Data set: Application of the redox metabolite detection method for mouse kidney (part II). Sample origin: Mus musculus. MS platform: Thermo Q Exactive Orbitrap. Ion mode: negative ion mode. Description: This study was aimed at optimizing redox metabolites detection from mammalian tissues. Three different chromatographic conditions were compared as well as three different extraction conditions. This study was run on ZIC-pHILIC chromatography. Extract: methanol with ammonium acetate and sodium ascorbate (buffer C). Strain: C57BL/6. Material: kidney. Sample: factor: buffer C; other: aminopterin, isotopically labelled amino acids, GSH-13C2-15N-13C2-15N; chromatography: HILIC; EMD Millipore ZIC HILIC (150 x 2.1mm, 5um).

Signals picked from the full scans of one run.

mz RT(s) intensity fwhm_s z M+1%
203.104 515 1.1e5 15 - -
74.994 515 1.1e5 19 - -
210.983 515 8.3e4 16 - -
348.029 515 7.0e4 18 - -
153.017 517 2.2e5 18 - -
236.005 517 1.1e5 22 - -
370.100 517 9.9e4 16 - -
293.052 517 8.2e4 15 - -
118.041 517 7.8e4 33 - -
189.088 518 3.5e5 13 - -
90.971 518 3.4e5 59 - -
308.099 518 3.2e5 15 - -
83.014 518 2.3e5 6 - -
162.041 518 1.5e5 34 - -
146.046 518 1.4e5 13 - -
231.062 518 1.3e5 15 - -
125.024 518 1.0e5 12 - -
195.041 518 1.0e5 9 - -
361.008 518 1.0e5 12 - -
105.936 518 9.1e4 30 - -
213.186 518 8.6e4 7 - -
141.092 518 7.6e4 13 - -
345.068 518 7.0e4 10 - -
122.025 518 6.2e4 10 - -
402.061 518 6.1e4 15 - -
353.073 520 4.3e5 15 - -
141.017 520 3.1e5 18 - -
96.978 520 3.0e5 34 - -
197.055 520 1.9e5 16 - -
205.160 520 1.5e5 36 - -
234.062 520 1.5e5 13 - -
102.056 520 1.0e5 42 - -
388.082 520 7.7e4 9 - -
141.980 520 7.3e4 7 - -
282.034 520 6.8e4 15 - -
390.982 520 6.7e4 7 - -
74.025 520 6.7e4 19 - -
148.033 521 2.9e5 31 - -
359.120 521 2.8e5 14 1 18
152.981 521 1.7e5 25 - -
187.022 521 1.6e5 12 - -
292.067 521 1.5e5 10 1 5
191.067 521 1.5e5 15 - -
217.083 521 9.2e4 10 - -
384.104 521 7.9e4 6 - -
144.038 521 7.8e4 12 - -
405.029 521 7.6e4 20 - -
299.118 521 7.5e4 7 - -
235.122 521 6.9e4 6 - -
126.020 521 6.7e4 6 - -
149.034 521 6.6e4 16 - -
169.087 521 6.5e4 13 - -
263.041 521 6.2e4 4 - -
112.988 523 5.8e5 30 - -
142.999 523 5.1e5 9 - -
217.030 523 4.6e5 16 - -
318.131 523 3.3e5 13 - -
366.110 523 2.9e5 10 - -
352.094 523 2.5e5 7 - -
311.062 523 1.8e5 12 - -
323.079 523 1.7e5 16 1 5
242.052 523 1.6e5 10 - -
213.002 523 1.6e5 22 - -
686.104 523 1.5e5 7 1 13
435.079 523 1.4e5 13 1 10
269.014 523 1.3e5 7 - -
332.057 523 1.2e5 4 - -
461.131 523 1.2e5 9 - -
351.074 523 1.1e5 12 - -
397.080 523 1.1e5 12 - -
463.094 523 1.0e5 12 - -
172.025 523 1.0e5 37 - -
333.063 523 1.0e5 10 - -
205.053 523 1.0e5 18 - -
294.993 523 9.6e4 13 - -
159.066 523 9.5e4 16 - -
375.079 523 8.8e4 13 1 32
265.056 523 7.7e4 12 - -
299.025 523 7.5e4 15 - -
177.041 523 7.2e4 9 - -
294.083 523 6.8e4 13 - -
378.085 523 6.8e4 18 - -
409.061 523 6.2e4 4 - -
298.115 524 4.5e5 12 - -
387.078 524 3.8e5 13 - -
283.030 524 3.1e5 16 - -
333.047 524 2.6e5 13 - -
343.042 524 1.9e5 14 - -
382.104 524 1.0e5 9 - -
346.090 524 9.0e4 9 - -
547.168 524 7.6e4 10 1 44
383.101 524 4.3e5 10 - -
347.026 524 4.0e5 21 - -
401.058 524 3.3e5 19 - -
310.078 524 2.4e5 13 - -
155.066 524 1.7e5 9 - -
123.061 524 1.3e5 12 - -
193.072 524 1.3e5 16 - -
334.126 524 1.3e5 9 1 30
385.052 524 1.2e5 4 - -
380.047 524 1.2e5 18 1 6
203.020 524 1.1e5 13 - -
188.020 524 8.9e4 21 - -
191.010 524 8.8e4 9 - -
379.051 524 7.1e4 13 - -
440.051 524 6.9e4 10 - -
369.085 524 6.3e4 6 - -
486.056 526 2.3e5 8 1 18
127.999 526 2.1e5 37 - -
610.611 526 1.6e5 8 2 49
130.999 526 1.3e5 18 - -
176.044 526 1.2e5 12 - -
381.032 526 1.0e5 16 - -
275.041 526 6.6e4 7 - -
354.077 526 6.5e4 13 - -
393.066 526 6.5e4 4 - -
307.114 526 6.5e4 4 - -
384.051 527 4.7e5 13 - -
163.074 527 3.7e5 13 - -
310.724 527 1.8e5 6 - -
380.073 527 1.1e5 11 - -
406.737 527 9.4e4 11 3 80
615.183 527 8.9e4 6 - -
112.012 527 8.0e4 27 - -
224.065 527 6.8e4 4 - -
395.064 528 7.4e4 9 - -
362.078 528 3.9e5 7 - -
331.555 528 3.4e5 15 - -
234.008 528 3.1e5 19 1 15
321.047 528 2.6e5 13 - -
88.988 528 2.0e5 25 - -
90.028 528 1.1e5 18 - -
245.013 528 1.1e5 18 - -
311.129 528 1.1e5 4 - -
72.017 528 9.8e4 16 - -
255.990 528 8.3e4 4 - -
352.076 528 7.8e4 3 - -
283.114 528 7.1e4 6 - -
239.060 528 7.0e4 23 - -
327.034 528 6.9e4 4 - -
241.145 528 6.9e4 10 - -
294.046 528 6.3e4 4 - -
216.051 530 2.5e5 10 - -
156.030 530 1.9e5 4 - -
292.014 530 1.5e5 4 - -
401.070 530 1.2e5 8 - -
267.066 530 7.3e4 4 - -
84.009 531 5.0e5 104 - -
130.015 531 4.8e5 19 - -
448.123 531 3.5e5 9 - -
227.993 531 3.0e5 13 - -
393.535 531 2.1e5 12 - -
386.123 531 2.1e5 12 - -
389.034 531 1.8e5 10 - -
394.064 531 1.7e5 4 - -
366.040 531 1.5e5 6 - -
234.697 531 1.3e5 4 - -
374.054 531 1.2e5 10 - -
231.098 531 1.1e5 4 - -
437.163 531 1.1e5 10 - -
304.079 531 1.1e5 6 - -
329.121 531 1.1e5 7 - -
255.366 531 9.3e4 4 - -
229.988 531 9.0e4 12 - -
278.002 531 7.5e4 4 - -
243.083 531 7.1e4 12 - -
143.035 533 6.0e5 9 - -
78.959 533 3.7e5 7 - -
350.019 533 1.5e5 6 - -
488.072 533 1.3e5 12 - -
377.043 533 1.2e5 4 - -
229.084 533 1.0e5 4 - -
282.094 533 1.0e5 6 - -
436.159 534 6.4e5 6 - -
328.117 534 5.8e5 10 - -
347.043 534 5.6e5 4 - -
310.126 534 5.4e5 12 - -
365.053 534 3.3e5 14 - -
391.033 534 3.3e5 6 - -
378.073 534 2.9e5 6 - -
328.076 534 2.5e5 8 - -
325.184 534 2.2e5 6 - -
292.073 534 2.0e5 6 - -
311.169 534 2.0e5 6 - -
390.049 534 1.9e5 6 - -
265.148 534 1.3e5 6 - -
357.027 534 1.1e5 6 - -
411.165 534 7.3e4 9 - -
454.110 534 7.1e4 6 - -
395.036 534 7.1e4 12 - -
340.078 534 6.4e4 4 - -
226.996 534 3.7e5 3 - -
630.144 534 2.8e5 8 - -
376.041 534 2.6e5 4 - -
296.025 534 2.6e5 16 - -
382.044 534 2.0e5 4 - -
323.062 534 1.8e5 4 - -
357.142 534 1.3e5 3 - -
318.081 535 9.9e4 12 - -
468.088 535 6.9e4 9 - -
